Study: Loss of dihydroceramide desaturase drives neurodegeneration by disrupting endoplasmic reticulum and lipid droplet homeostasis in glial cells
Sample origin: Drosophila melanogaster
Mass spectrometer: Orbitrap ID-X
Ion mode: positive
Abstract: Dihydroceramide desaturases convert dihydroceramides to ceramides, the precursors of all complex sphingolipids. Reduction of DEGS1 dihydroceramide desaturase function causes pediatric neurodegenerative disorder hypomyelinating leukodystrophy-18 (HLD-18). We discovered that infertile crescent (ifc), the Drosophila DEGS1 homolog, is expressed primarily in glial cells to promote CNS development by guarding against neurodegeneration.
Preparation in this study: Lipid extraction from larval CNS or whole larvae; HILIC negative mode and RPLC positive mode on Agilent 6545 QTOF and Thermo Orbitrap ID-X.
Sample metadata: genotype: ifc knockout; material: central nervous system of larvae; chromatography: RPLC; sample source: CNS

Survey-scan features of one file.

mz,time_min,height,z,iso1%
277.083,2.14,5.7e4,1,12
388.242,2.15,4.7e4,-,-
434.244,2.16,5.3e4,-,-
318.191,2.16,2.2e5,1,17
281.138,2.16,1.7e5,-,-
446.254,2.16,8.0e4,1,28
453.168,2.17,1.3e5,1,27
474.285,2.17,1.1e5,1,29
323.147,2.17,8.0e4,1,19
295.118,2.17,7.6e4,-,-
529.327,2.17,6.7e4,-,-
472.269,2.17,5.3e4,1,19
437.194,2.18,1.5e5,1,28
301.165,2.18,1.0e5,1,16
397.201,2.18,8.6e4,1,33
846.442,2.18,5.2e4,1,51
667.951,2.18,4.2e4,2,92
473.265,2.18,2.1e5,-,-
427.829,2.18,1.3e5,-,-
531.408,2.18,1.2e5,-,-
449.810,2.18,7.0e4,-,-
301.285,2.18,6.8e4,1,16
694.780,2.18,6.6e4,-,-
304.888,2.18,6.3e4,-,-
810.686,2.18,6.3e4,-,-
446.873,2.18,6.3e4,-,-
625.774,2.18,5.9e4,1,37
253.239,2.18,5.4e4,1,17
288.290,2.18,5.0e4,-,-
418.220,2.18,4.8e4,-,-
758.569,2.18,4.6e4,-,-
558.421,2.19,5.3e4,1,35
214.253,2.22,6.8e4,1,17
250.119,2.23,2.2e5,1,11
529.254,2.24,4.2e4,-,-
507.272,2.25,9.4e4,1,31
472.291,2.25,7.7e4,1,26
687.495,2.26,5.3e4,2,74
665.481,2.27,7.2e4,2,69
643.970,2.27,5.1e4,-,-
